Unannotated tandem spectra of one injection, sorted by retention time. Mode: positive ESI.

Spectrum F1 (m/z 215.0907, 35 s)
[peak 188.0724 / 100, peak 171.0912 / 89, peak 172.0776 / 62, peak 151.0652 / 56, peak 120.0829 / 46, peak 107.0757 / 43, peak 190.0857 / 42, peak 144.0816 / 41, peak 127.0889 / 39, peak 108.0453 / 36]

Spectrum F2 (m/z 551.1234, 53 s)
[peak 163.0397 / 100, peak 195.0889 / 50, peak 135.0446 / 12, peak 429.0710 / 9, peak 196.0943 / 9, peak 145.0331 / 8, peak 411.0628 / 7, peak 164.0428 / 7, peak 393.0491 / 6, peak 315.1097 / 5]

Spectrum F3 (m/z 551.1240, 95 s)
[peak 163.0398 / 100, peak 195.0894 / 35, peak 197.1303 / 15, peak 164.0430 / 14, peak 429.0710 / 6, peak 145.0323 / 5, peak 267.0368 / 5, peak 198.1322 / 4, peak 249.0322 / 4, peak 135.0435 / 4]

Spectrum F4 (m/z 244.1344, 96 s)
[peak 214.0863 / 100, peak 229.1093 / 56, peak 244.1329 / 25, peak 186.0904 / 14, peak 215.0902 / 11, peak 230.1129 / 10, peak 89.0395 / 8, peak 135.0440 / 6, peak 187.0998 / 5, peak 149.0580 / 4]

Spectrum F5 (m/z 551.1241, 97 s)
[peak 163.0399 / 100, peak 195.0897 / 60, peak 197.1307 / 30, peak 145.0276 / 10, peak 164.0400 / 8, peak 231.0187 / 6, peak 196.0909 / 6, peak 267.0370 / 5, peak 393.0490 / 4, peak 135.0448 / 4]

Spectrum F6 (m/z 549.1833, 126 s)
[peak 195.0883 / 100, peak 163.0397 / 24, peak 196.0908 / 10, peak 138.0666 / 5, peak 164.0427 / 2]

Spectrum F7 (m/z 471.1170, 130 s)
[peak 163.0401 / 100, peak 195.0871 / 36, peak 135.0451 / 19, peak 273.0327 / 18, peak 429.0717 / 16, peak 411.0639 / 11, peak 231.0197 / 10, peak 145.0295 / 10, peak 164.0448 / 10, peak 315.0580 / 9]

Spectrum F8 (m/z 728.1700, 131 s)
[peak 377.0852 / 100, peak 163.0397 / 26, peak 378.0885 / 14, peak 195.0879 / 6, peak 374.0764 / 4, peak 585.1087 / 3, peak 215.0541 / 3, peak 359.0742 / 3, peak 429.0697 / 3, peak 164.0427 / 2]

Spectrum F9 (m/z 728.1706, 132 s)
[peak 377.0845 / 100, peak 163.0396 / 30, peak 378.0893 / 11, peak 195.0882 / 7, peak 164.0430 / 5, peak 585.1142 / 3, peak 215.0512 / 3, peak 374.0771 / 3, peak 359.0759 / 3, peak 429.0695 / 2]

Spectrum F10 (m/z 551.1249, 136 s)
[peak 195.0885 / 100, peak 163.0398 / 78, peak 196.0929 / 11, peak 164.0441 / 8, peak 429.0704 / 6, peak 145.0275 / 6, peak 411.0630 / 5, peak 138.0663 / 4, peak 135.0431 / 3, peak 273.0309 / 3]

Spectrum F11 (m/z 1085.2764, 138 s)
[peak 377.0853 / 100, peak 378.0890 / 21, peak 163.0398 / 16, peak 747.1432 / 6, peak 731.1804 / 3, peak 379.0912 / 3, peak 748.1507 / 2]

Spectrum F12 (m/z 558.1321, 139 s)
[peak 163.0404 / 100, peak 177.0555 / 25, peak 195.0879 / 21, peak 135.0437 / 14, peak 145.0298 / 13, peak 429.0710 / 9, peak 393.0486 / 8, peak 178.0603 / 7, peak 378.9867 / 7, peak 164.0449 / 7]

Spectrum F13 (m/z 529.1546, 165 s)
[peak 163.0394 / 100, peak 195.0888 / 61, peak 135.0449 / 13, peak 164.0410 / 11, peak 527.1803 / 6, peak 145.0313 / 5, peak 192.0686 / 4]

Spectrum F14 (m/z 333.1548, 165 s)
[peak 163.0399 / 100, peak 120.0812 / 21, peak 135.0450 / 20, peak 145.0304 / 11, peak 181.0508 / 10, peak 117.0340 / 7, peak 231.1113 / 5, peak 195.0872 / 5, peak 331.1705 / 5, peak 150.0943 / 4]

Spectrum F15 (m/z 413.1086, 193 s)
[peak 163.0396 / 100, peak 147.0467 / 19, peak 411.1690 / 12, peak 164.0428 / 12, peak 135.0432 / 12, peak 145.0290 / 10, peak 117.0317 / 10, peak 410.1726 / 8, peak 181.0488 / 7, peak 208.0983 / 7]

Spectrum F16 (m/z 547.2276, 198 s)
[peak 211.1457 / 100, peak 212.1461 / 16, peak 163.0394 / 11, peak 544.2180 / 6, peak 547.2308 / 5, peak 545.2285 / 4, peak 327.1111 / 4, peak 296.1248 / 3, peak 545.1838 / 3, peak 315.0896 / 3]

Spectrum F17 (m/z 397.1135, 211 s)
[peak 163.0396 / 100, peak 145.0307 / 20, peak 135.0441 / 14, peak 177.0552 / 11, peak 117.0355 / 10, peak 164.0439 / 9, peak 395.1663 / 9, peak 350.1399 / 6, peak 187.0866 / 6, peak 181.0492 / 5]

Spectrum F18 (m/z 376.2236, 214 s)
[peak 233.1652 / 100, peak 376.2233 / 27, peak 234.1689 / 10, peak 148.0760 / 10, peak 163.0387 / 8, peak 121.0891 / 8, peak 374.1613 / 8, peak 279.1715 / 7, peak 374.2011 / 6, peak 136.0788 / 5]

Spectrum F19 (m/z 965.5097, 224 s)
[peak 285.1858 / 100, peak 303.1961 / 44, peak 286.1893 / 22, peak 304.1989 / 11, peak 239.1797 / 7, peak 145.0503 / 5, peak 229.1229 / 4, peak 163.0619 / 4, peak 257.1537 / 3, peak 267.1737 / 3]

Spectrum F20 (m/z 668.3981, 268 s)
[peak 425.2031 / 100, peak 397.2084 / 88, peak 538.2888 / 45, peak 312.1201 / 34, peak 86.0980 / 32, peak 426.2121 / 24, peak 163.0403 / 22, peak 398.2083 / 15, peak 666.2375 / 15, peak 539.2886 / 11]

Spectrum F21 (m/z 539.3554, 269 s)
[peak 86.0982 / 100, peak 296.1615 / 70, peak 409.2466 / 69, peak 381.2501 / 50, peak 268.1664 / 29, peak 199.1813 / 23, peak 382.2533 / 16, peak 410.2507 / 13, peak 227.1748 / 12, peak 155.0820 / 9]

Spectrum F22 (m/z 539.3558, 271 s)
[peak 86.0983 / 100, peak 409.2451 / 48, peak 296.1613 / 45, peak 381.2477 / 38, peak 268.1669 / 22, peak 199.1814 / 19, peak 297.1644 / 16, peak 410.2448 / 11, peak 537.2462 / 11, peak 227.1763 / 11]

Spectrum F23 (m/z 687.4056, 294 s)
[peak 687.4037 / 100, peak 544.3539 / 10, peak 590.3472 / 9, peak 355.1141 / 8, peak 357.2069 / 7, peak 685.3201 / 6, peak 684.3289 / 6, peak 684.2501 / 6, peak 591.3527 / 5, peak 205.0466 / 5]

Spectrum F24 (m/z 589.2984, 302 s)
[peak 589.2985 / 100, peak 287.1120 / 16, peak 587.2122 / 6, peak 558.0159 / 5, peak 177.0516 / 5, peak 587.2644 / 5, peak 136.0758 / 4, peak 165.1078 / 4, peak 586.2180 / 4, peak 163.0417 / 4]

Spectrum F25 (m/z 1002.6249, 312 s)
[peak 1002.6246 / 100, peak 671.4128 / 5, peak 1000.3683 / 4, peak 163.0428 / 3, peak 760.4696 / 3, peak 524.2304 / 3, peak 390.2399 / 3, peak 689.4286 / 3, peak 262.1314 / 3, peak 392.2532 / 3]

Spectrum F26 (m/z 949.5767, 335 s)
[peak 949.5746 / 100, peak 630.4175 / 6, peak 155.0825 / 5, peak 517.3395 / 5, peak 263.1744 / 4]

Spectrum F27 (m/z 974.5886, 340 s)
[peak 974.5884 / 100, peak 974.4152 / 3]

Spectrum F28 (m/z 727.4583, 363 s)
[peak 412.2443 / 100, peak 483.2813 / 92, peak 394.2348 / 57, peak 313.1772 / 52, peak 295.1675 / 27, peak 484.2816 / 26, peak 413.2494 / 17, peak 395.2406 / 16, peak 384.2513 / 14, peak 245.1866 / 12]

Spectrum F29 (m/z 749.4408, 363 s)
[peak 749.4442 / 100, peak 636.3594 / 14, peak 637.3651 / 4, peak 523.2781 / 2, peak 706.4172 / 2, peak 590.3548 / 2, peak 524.2846 / 2, peak 591.3431 / 1, peak 592.3322 / 1, peak 705.3966 / 1]

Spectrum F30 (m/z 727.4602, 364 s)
[peak 412.2442 / 100, peak 394.2361 / 74, peak 483.2817 / 69, peak 313.1763 / 61, peak 295.1667 / 37, peak 413.2521 / 27, peak 484.2885 / 22, peak 384.2531 / 19, peak 395.2378 / 17, peak 157.1335 / 12]

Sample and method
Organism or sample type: Coffea arabica
Mass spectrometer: maXis
This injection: method: C18 reverse phase UHPLC, maXis Impact HD, ESI positive; coffee form: ground; material: brewed liquid coffee; extract: ethanol-water (9:1); latitude and longitude as deposited: 32.87 N, 117.23 W
Project: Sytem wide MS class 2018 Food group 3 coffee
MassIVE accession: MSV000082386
